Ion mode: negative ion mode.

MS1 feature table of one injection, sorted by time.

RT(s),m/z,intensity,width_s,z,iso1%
1100,162.930,6.2e0,7,-,-
1100,162.987,9.5e0,6,-,-
1101,117.933,6.1e0,4,-,-
1102,307.854,4.1e1,3,-,-
1102,334.783,1.3e1,5,-,-
1102,708.629,5.1e0,4,-,-
1102,154.951,3.0e0,6,-,-
1102,293.854,3.0e0,5,-,-
1102,687.675,3.0e0,4,-,-
1103,671.627,8.1e0,5,-,-
1103,525.736,7.1e0,4,-,-
1103,654.648,9.6e0,5,-,-
1103,118.993,7.1e0,5,-,-
1103,132.870,6.1e0,4,-,-
1104,652.576,3.0e0,4,-,-
1104,618.688,5.6e0,4,-,-
1105,334.792,1.6e1,5,-,-
1105,134.991,1.2e1,7,-,-
1105,163.842,3.0e0,4,-,-
1106,333.791,5.1e0,3,-,-
1106,147.897,4.1e0,5,-,-
1106,177.852,3.0e0,4,-,-
1106,160.892,8.1e0,5,-,-
1106,195.907,4.1e0,4,-,-
1106,560.709,4.1e0,6,-,-
1106,333.801,4.1e0,5,-,-
1106,411.757,3.0e0,6,-,-
1107,162.896,1.0e1,6,-,-
1107,180.896,8.7e0,5,-,-
1107,145.935,2.1e1,4,-,-
1107,101.942,1.0e1,5,-,-
1108,134.867,8.1e0,3,-,-
1108,100.955,6.1e0,6,-,-
1108,175.879,4.1e0,5,-,-
1108,694.599,2.0e0,5,-,-
1108,597.646,2.0e0,4,-,-
1108,263.864,2.8e1,7,-,-
1108,262.855,2.6e1,6,-,-
1108,455.724,4.1e0,5,-,-
1109,494.729,4.1e0,4,-,-
1109,134.986,1.1e1,5,-,-
1109,235.930,5.1e0,4,-,-
1110,581.665,5.1e0,2,-,-
1110,104.928,4.9e0,5,-,-
1110,570.717,1.5e1,3,-,-
1110,145.874,2.0e0,4,-,-
1111,263.867,2.6e1,6,-,-
1111,130.891,7.1e0,8,-,-
1111,151.914,4.1e0,6,-,-
1111,154.953,3.0e0,4,-,-
1111,709.584,3.0e0,5,-,-
1111,336.789,1.0e1,4,-,-
1111,716.635,8.1e0,4,-,-
1111,144.943,5.6e0,6,-,-
1111,320.818,5.1e0,3,-,-
1112,469.791,1.1e1,6,-,-
1112,424.773,1.0e1,7,-,-
1112,100.930,8.0e0,4,-,-
1112,699.649,3.0e0,4,-,-
1112,101.951,3.0e0,5,-,-
1112,178.977,1.6e1,5,-,-
1112,156.896,1.1e1,9,-,-
1112,134.865,6.1e0,5,-,-
1112,128.937,3.0e0,7,-,-
1112,106.997,2.0e0,3,-,-
1113,116.926,1.7e1,6,-,-
1113,129.879,1.3e1,12,-,-
1113,611.139,3.0e0,4,-,-
1113,262.863,2.4e1,5,-,-
1113,364.799,8.1e0,4,-,-
1113,656.674,7.1e0,3,-,-
1113,396.837,3.0e0,6,-,-
1113,135.907,2.0e0,4,-,-
1114,514.749,2.0e0,6,-,-
1114,145.932,1.7e1,3,-,-
1114,469.781,1.4e1,4,-,-
1114,149.925,2.0e0,4,-,-
1115,190.873,6.1e0,4,-,-
1115,408.783,5.1e0,5,-,-
1115,252.833,4.9e0,4,-,-
1115,399.765,2.0e0,5,-,-
1115,217.859,2.5e1,9,-,-
1115,103.923,1.3e1,4,-,-
1115,150.915,9.1e0,5,-,-
1115,234.879,6.1e0,2,-,-
1115,543.723,4.2e0,4,-,-
1116,140.896,2.0e0,4,-,-
1117,190.927,3.6e1,8,-,-
1117,173.872,3.3e1,15,-,-
1117,146.941,3.2e1,8,-,-
1117,422.743,2.0e0,5,-,-
1117,152.900,1.3e1,6,-,-
1118,118.942,3.0e0,4,-,-
1118,151.885,3.0e0,5,-,-
1118,421.762,3.0e0,5,-,-
1118,132.908,4.1e0,4,-,-
1118,570.774,2.0e0,4,-,-
1119,103.917,1.1e1,9,-,-
1119,164.895,7.8e0,6,-,-
1119,642.633,4.1e0,6,-,-
1119,541.715,1.0e1,2,-,-
1119,144.945,5.1e0,4,-,-
1119,132.867,5.1e0,7,-,-
1119,552.703,3.0e0,3,-,-
1120,156.890,1.1e1,5,-,-
1120,334.796,6.8e0,3,-,-
1120,260.873,4.1e0,4,-,-
1120,101.942,1.0e1,4,-,-
1120,129.874,5.5e0,3,-,-
1120,194.898,4.1e0,3,-,-
1120,518.731,3.0e0,4,-,-
1121,118.987,5.9e0,4,-,-
1121,152.896,1.4e1,5,-,-
1121,115.918,5.1e0,7,-,-
1121,494.735,3.0e0,5,-,-
1122,132.864,4.1e0,4,-,-
1122,147.888,4.1e0,7,-,-
1122,263.864,2.0e1,8,-,-
1122,560.680,3.1e0,4,-,-
1123,340.863,3.0e0,3,-,-
1123,361.783,2.0e0,4,-,-
1123,174.874,1.4e1,4,-,-
1123,533.706,7.1e0,3,-,-
1124,190.929,3.3e1,10,-,-
1124,160.894,1.4e1,5,-,-
1124,435.731,4.1e0,4,-,-
1125,206.972,2.6e1,4,-,-
1125,162.893,1.8e1,5,-,-
1125,218.864,1.4e1,4,-,-
1125,105.936,7.1e0,4,-,-
1125,145.935,1.2e1,5,-,-
1125,301.861,2.0e0,4,-,-
1126,146.940,2.4e1,8,-,-
1126,307.855,1.4e1,5,-,-
1126,457.779,8.1e0,4,-,-
1126,670.630,3.0e0,4,-,-
1126,395.762,2.0e0,5,-,-
1126,178.977,9.1e0,5,-,-
1126,128.930,4.1e0,11,-,-
1126,181.903,3.0e0,6,-,-
1127,114.935,5.1e0,4,-,-
1127,116.929,2.0e1,13,-,-
1127,100.934,8.1e0,5,-,-
1128,453.771,5.1e0,4,-,-
1128,104.929,2.0e0,4,-,-
1128,164.892,9.1e0,3,-,-
1129,253.837,4.1e0,5,-,-
1129,573.686,3.0e0,4,-,-
1129,430.810,3.0e0,3,-,-
1129,205.899,2.0e0,5,-,-
1130,103.921,1.4e1,18,-,-
1130,322.836,4.1e0,6,-,-
1130,440.816,3.0e0,3,-,-
1131,640.604,2.0e0,4,-,-
1132,134.862,6.1e0,5,-,-
1132,183.013,1.6e1,6,-,-
1132,130.894,4.1e0,7,-,-
1132,656.753,4.1e0,5,-,-
1133,117.923,3.0e0,7,-,-
1133,146.937,2.5e1,11,-,-
1133,217.869,1.6e1,6,-,-
1134,262.865,1.2e1,7,-,-
1134,210.949,7.1e0,3,-,-
1134,148.898,2.0e0,5,-,-
1135,118.994,1.0e1,15,-,-
1135,152.894,1.3e1,4,-,-
1135,427.822,2.0e0,4,-,-
1136,263.867,1.9e1,13,-,-
1136,350.854,6.1e0,4,-,-
1136,186.891,4.1e0,4,-,-
1137,150.914,7.1e0,8,-,-
1137,336.794,5.1e0,4,-,-
1137,206.976,1.8e1,6,-,-
1138,100.927,4.4e0,4,-,-
1138,152.899,1.2e1,11,-,-
1138,128.927,7.1e0,3,-,-
1139,173.873,2.2e1,13,-,-
1139,178.843,2.0e0,5,-,-
1139,129.887,6.0e0,7,-,-
1140,180.979,5.1e0,5,-,-
1141,469.774,9.1e0,3,-,-
1141,162.984,1.6e1,21,-,-
1141,159.909,7.1e0,4,-,-
1142,171.880,5.1e0,6,-,-
1142,234.907,4.1e0,4,-,-
1143,615.718,7.1e0,5,-,-
1143,230.864,4.1e0,7,-,-
1143,174.959,3.0e0,4,-,-
1143,160.897,1.1e1,4,-,-
1145,145.928,1.4e1,5,-,-
1145,176.848,4.1e0,7,-,-
1145,144.962,2.0e0,6,-,-
1146,206.976,1.6e1,3,-,-
1146,420.786,4.1e0,4,-,-
1146,177.911,2.0e0,5,-,-
1147,263.870,1.7e1,4,-,-
1147,129.882,5.1e0,4,-,-
1147,646.706,2.0e0,3,-,-
1147,164.894,6.1e0,6,-,-
1147,117.924,5.1e0,2,-,-
